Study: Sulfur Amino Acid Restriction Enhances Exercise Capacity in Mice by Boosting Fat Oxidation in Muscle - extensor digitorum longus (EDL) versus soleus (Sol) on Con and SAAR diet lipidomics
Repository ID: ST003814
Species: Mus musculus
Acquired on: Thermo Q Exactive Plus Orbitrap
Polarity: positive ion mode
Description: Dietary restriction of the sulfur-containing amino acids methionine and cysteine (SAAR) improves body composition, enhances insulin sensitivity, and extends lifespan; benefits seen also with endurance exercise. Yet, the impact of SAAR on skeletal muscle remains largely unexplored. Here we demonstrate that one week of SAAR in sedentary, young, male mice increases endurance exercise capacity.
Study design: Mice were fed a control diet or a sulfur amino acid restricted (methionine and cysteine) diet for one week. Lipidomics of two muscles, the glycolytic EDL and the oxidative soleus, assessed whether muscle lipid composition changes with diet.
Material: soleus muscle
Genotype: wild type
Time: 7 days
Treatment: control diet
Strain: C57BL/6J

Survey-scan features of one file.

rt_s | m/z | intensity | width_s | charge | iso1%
1071 | 828.650 | 3.2e5 | 10 | 1 | 73
1071 | 854.727 | 2.9e5 | 8 | - | -
1071 | 959.844 | 2.8e5 | 19 | - | -
1071 | 255.210 | 2.7e5 | 17 | - | -
1073 | 758.628 | 1.3e6 | 13 | 1 | 42
1073 | 885.714 | 1.3e6 | 13 | 1 | 67
1073 | 950.836 | 9.2e5 | 14 | 1 | 67
1073 | 900.741 | 5.3e5 | 10 | 1 | 61
1073 | 573.487 | 4.7e5 | 18 | - | -
1073 | 314.247 | 3.6e5 | 21 | - | -
1074 | 978.774 | 1.1e6 | 33 | - | -
1074 | 829.727 | 7.1e5 | 17 | - | -
1074 | 980.826 | 4.9e5 | 11 | 1 | 70
1074 | 873.752 | 3.7e5 | 11 | - | -
1075 | 602.492 | 1.6e6 | 15 | 1 | 44
1075 | 816.705 | 9.3e5 | 13 | 1 | 56
1075 | 818.719 | 8.8e5 | 8 | 1 | 49
1075 | 369.351 | 4.5e5 | 14 | - | -
1075 | 601.518 | 4.3e5 | 49 | 1 | 59
1075 | 739.584 | 3.5e5 | 7 | - | -
1077 | 956.789 | 1.9e6 | 28 | 1 | 59
1077 | 962.836 | 1.4e6 | 19 | 1 | 66
1077 | 271.241 | 1.2e6 | 36 | - | -
1077 | 588.477 | 1.2e6 | 31 | - | -
1077 | 930.809 | 9.2e5 | 14 | 1 | 62
1077 | 589.481 | 8.1e5 | 31 | - | -
1077 | 936.819 | 4.8e5 | 24 | - | -
1077 | 522.560 | 3.9e5 | 7 | - | -
1077 | 927.705 | 3.6e5 | 11 | 1 | 67
1077 | 600.477 | 2.8e5 | 11 | - | -
1078 | 976.853 | 2.3e6 | 13 | 1 | 59
1078 | 988.853 | 2.0e6 | 15 | 1 | 63
1078 | 843.706 | 9.2e5 | 14 | 1 | 53
1078 | 944.791 | 4.6e5 | 26 | - | -
1078 | 948.822 | 4.4e5 | 17 | 1 | 85
1080 | 746.628 | 1.7e6 | 11 | 1 | 53
1080 | 626.571 | 5.9e5 | 11 | 1 | 42
1080 | 790.836 | 5.5e5 | 10 | 1 | 55
1080 | 703.653 | 3.6e5 | 216 | - | -
1080 | 277.215 | 2.7e5 | 14 | - | -
1080 | 512.503 | 2.7e5 | 8 | - | -
1081 | 544.508 | 2.5e6 | 11 | 1 | 42
1081 | 527.482 | 5.6e5 | 11 | 1 | 44
1081 | 878.779 | 5.5e5 | 26 | 1 | 61
1081 | 962.677 | 4.8e5 | 8 | 1 | 83
1081 | 615.497 | 3.7e5 | 15 | - | -
1082 | 954.774 | 1.9e6 | 38 | 1 | 63
1082 | 856.746 | 9.8e5 | 20 | - | -
1082 | 636.664 | 4.7e5 | 14 | 1 | 48
1082 | 976.693 | 3.1e5 | 7 | - | -
1084 | 960.820 | 2.3e6 | 13 | 1 | 61
1084 | 869.722 | 1.8e6 | 15 | 1 | 59
1084 | 936.802 | 5.7e5 | 8 | - | -
1084 | 613.447 | 4.9e5 | 21 | 1 | 35
1084 | 830.727 | 4.6e5 | 25 | 1 | 62
1084 | 570.545 | 4.4e5 | 8 | - | -
1084 | 934.750 | 3.8e5 | 25 | 1 | 62
1084 | 678.675 | 3.3e5 | 8 | - | -
1084 | 705.601 | 3.0e5 | 7 | - | -
1084 | 842.721 | 2.7e5 | 7 | - | -
1084 | 953.718 | 2.6e5 | 10 | 1 | 75
1085 | 956.826 | 1.6e6 | 15 | 1 | 61
1085 | 583.425 | 9.9e5 | 10 | 1 | 45
1085 | 772.644 | 8.2e5 | 15 | 1 | 66
1085 | 551.503 | 8.1e5 | 11 | 1 | 48
1085 | 894.775 | 6.9e5 | 18 | 1 | 56
1085 | 823.738 | 4.2e5 | 10 | 1 | 47
1085 | 905.798 | 4.2e5 | 21 | - | -
1085 | 973.819 | 3.6e5 | 13 | - | -
1085 | 553.519 | 3.0e5 | 6 | - | -
1085 | 689.568 | 2.9e5 | 8 | - | -
1085 | 795.473 | 2.8e5 | 8 | - | -
1085 | 599.503 | 2.5e5 | 21 | - | -
1087 | 842.665 | 1.1e6 | 10 | 1 | 62
1087 | 768.707 | 1.1e6 | 11 | 1 | 58
1087 | 740.676 | 1.0e6 | 8 | - | -
1087 | 922.842 | 4.5e5 | 18 | 1 | 61
1087 | 529.461 | 3.7e5 | 6 | - | -
1087 | 852.764 | 3.3e5 | 18 | - | -
1087 | 793.611 | 3.2e5 | 21 | - | -
1087 | 811.721 | 2.7e5 | 14 | - | -
1088 | 980.790 | 1.0e6 | 26 | 1 | 57
1088 | 970.842 | 1.0e6 | 39 | - | -
1088 | 584.561 | 7.9e5 | 8 | 1 | 44
1088 | 927.775 | 2.6e5 | 8 | - | -
1089 | 904.795 | 6.0e5 | 24 | - | -
1089 | 936.857 | 5.3e5 | 11 | 1 | 64
1089 | 794.617 | 3.0e5 | 18 | - | -
1089 | 637.612 | 2.9e5 | 6 | - | -
1091 | 748.644 | 2.5e6 | 17 | 1 | 46
1091 | 766.691 | 2.5e6 | 11 | 1 | 54
1091 | 895.737 | 1.7e6 | 14 | 1 | 64
1091 | 920.790 | 1.3e6 | 17 | 1 | 62
1091 | 982.842 | 1.3e6 | 13 | 1 | 71
1091 | 577.518 | 1.2e6 | 11 | 1 | 43
1091 | 738.660 | 1.2e6 | 6 | 1 | 76
1091 | 411.346 | 8.2e5 | 14 | - | -
1091 | 437.362 | 8.1e5 | 13 | - | -
1091 | 849.754 | 8.0e5 | 10 | - | -
1091 | 784.644 | 7.2e5 | 24 | 1 | 54
1091 | 948.857 | 7.0e5 | 33 | 1 | 80
1091 | 591.607 | 4.5e5 | 22 | - | -
1091 | 996.858 | 4.4e5 | 15 | 1 | 59
1092 | 958.805 | 2.5e6 | 15 | 1 | 73
1092 | 759.671 | 2.4e6 | 163 | 1 | 49
1092 | 715.583 | 8.6e5 | 10 | 1 | 47
1092 | 968.827 | 7.0e5 | 18 | 1 | 67
1092 | 888.708 | 6.5e5 | 13 | 1 | 54
1092 | 854.744 | 5.8e5 | 10 | - | -
1092 | 906.810 | 5.4e5 | 22 | - | -
1092 | 608.633 | 5.1e5 | 29 | 1 | 48
1092 | 678.711 | 4.9e5 | 38 | 1 | 53
1092 | 782.685 | 4.4e5 | 8 | - | -
1092 | 975.877 | 3.7e5 | 54 | - | -
1092 | 816.754 | 2.9e5 | 109 | - | -
1092 | 546.284 | 2.8e5 | 152 | - | -
1092 | 953.790 | 2.8e5 | 18 | - | -
1092 | 744.680 | 2.6e5 | 24 | - | -
1094 | 746.676 | 2.3e6 | 155 | 1 | 52
1094 | 790.729 | 1.9e6 | 132 | - | -
1094 | 784.728 | 1.4e6 | 68 | 1 | 53
1094 | 913.746 | 6.9e5 | 14 | 1 | 49
1094 | 940.795 | 6.3e5 | 22 | 1 | 67
1094 | 780.755 | 5.7e5 | 84 | 1 | 65
1094 | 810.659 | 5.6e5 | 20 | 1 | 70
1094 | 760.691 | 5.5e5 | 81 | - | -
1094 | 790.703 | 4.2e5 | 15 | - | -
1094 | 874.748 | 4.2e5 | 29 | - | -
1094 | 994.842 | 4.1e5 | 13 | 1 | 67
1094 | 265.252 | 3.6e5 | 195 | - | -
1094 | 755.742 | 3.4e5 | 67 | - | -
1094 | 693.730 | 2.9e5 | 20 | - | -
1094 | 465.376 | 2.8e5 | 28 | - | -
1094 | 962.873 | 2.7e5 | 20 | 1 | 91
1094 | 430.375 | 2.6e5 | 15 | - | -
1095 | 478.388 | 2.5e6 | 125 | - | -
1095 | 800.667 | 1.7e6 | 10 | 1 | 61
1095 | 681.418 | 1.1e6 | 10 | 1 | 58
1095 | 730.681 | 9.1e5 | 78 | 1 | 64
1095 | 528.477 | 8.8e5 | 10 | 1 | 37
1095 | 522.560 | 8.3e5 | 8 | 1 | 28
1095 | 511.450 | 7.9e5 | 10 | 1 | 43
1095 | 647.984 | 7.4e5 | 8 | 1 | 47
1095 | 764.675 | 5.9e5 | 6 | 1 | 64
1095 | 875.770 | 5.1e5 | 11 | - | -
1095 | 806.686 | 5.0e5 | 11 | 1 | 50
1095 | 857.758 | 4.4e5 | 18 | - | -
1095 | 669.438 | 4.3e5 | 8 | - | -
1095 | 598.555 | 3.8e5 | 7 | - | -
1095 | 917.720 | 3.5e5 | 10 | - | -
1095 | 760.525 | 2.9e5 | 15 | - | -
1095 | 758.568 | 2.9e5 | 24 | - | -
1095 | 923.768 | 2.8e5 | 15 | - | -
1095 | 493.407 | 2.6e5 | 25 | - | -
1096 | 820.738 | 1.9e6 | 11 | 1 | 61
1096 | 932.826 | 9.3e5 | 18 | 1 | 84
1096 | 741.599 | 7.9e5 | 11 | 1 | 46
1096 | 846.726 | 7.0e5 | 17 | 1 | 36
1096 | 622.649 | 6.1e5 | 24 | 1 | 45
1096 | 603.534 | 3.4e5 | 40 | - | -
1098 | 774.659 | 1.7e6 | 18 | 1 | 60
1098 | 818.720 | 1.3e6 | 13 | 1 | 65
1098 | 539.482 | 1.0e6 | 8 | 1 | 41
1098 | 946.806 | 7.4e5 | 15 | 1 | 68
1098 | 938.780 | 5.9e5 | 45 | - | -
1098 | 605.623 | 5.4e5 | 18 | 1 | 39
1098 | 974.872 | 5.3e5 | 54 | - | -
1098 | 646.928 | 4.2e5 | 8 | - | -
1098 | 479.319 | 3.8e5 | 159 | - | -
1099 | 525.466 | 1.6e6 | 10 | 1 | 39
1099 | 845.721 | 6.8e5 | 14 | - | -
1099 | 692.727 | 6.0e5 | 26 | - | -
1099 | 698.628 | 5.3e5 | 14 | 1 | 49
1099 | 832.701 | 4.8e5 | 13 | - | -
1099 | 512.300 | 4.7e5 | 194 | 1 | 44
1099 | 542.492 | 4.0e5 | 8 | - | -
1099 | 812.488 | 3.8e5 | 8 | - | -
1099 | 808.702 | 2.7e5 | 11 | - | -
1099 | 978.775 | 2.5e5 | 7 | - | -
1100 | 627.462 | 1.6e6 | 18 | 1 | 45
1100 | 837.521 | 8.0e5 | 14 | 1 | 43
1100 | 891.568 | 5.1e5 | 11 | - | -
1100 | 877.766 | 3.4e5 | 17 | - | -
1100 | 880.793 | 3.1e5 | 25 | - | -
1100 | 633.531 | 3.0e5 | 28 | - | -
1102 | 871.737 | 1.8e6 | 14 | 1 | 57
1102 | 939.761 | 8.9e5 | 18 | 1 | 64
1102 | 836.675 | 8.3e5 | 11 | 1 | 45
1102 | 814.445 | 4.8e5 | 10 | 1 | 51
1102 | 418.221 | 4.3e5 | 42 | - | -
1102 | 900.764 | 3.4e5 | 29 | - | -
1103 | 832.738 | 1.8e6 | 14 | 1 | 57
1103 | 944.827 | 9.9e5 | 43 | 1 | 68
1103 | 946.842 | 9.2e5 | 42 | 1 | 63
1103 | 641.302 | 8.1e5 | 194 | - | -
1103 | 828.698 | 6.5e5 | 10 | 1 | 55
1103 | 556.529 | 5.6e5 | 7 | - | -
1103 | 767.615 | 5.3e5 | 13 | 1 | 60
1103 | 727.578 | 5.1e5 | 7 | 1 | 61
1103 | 767.779 | 3.0e5 | 72 | - | -
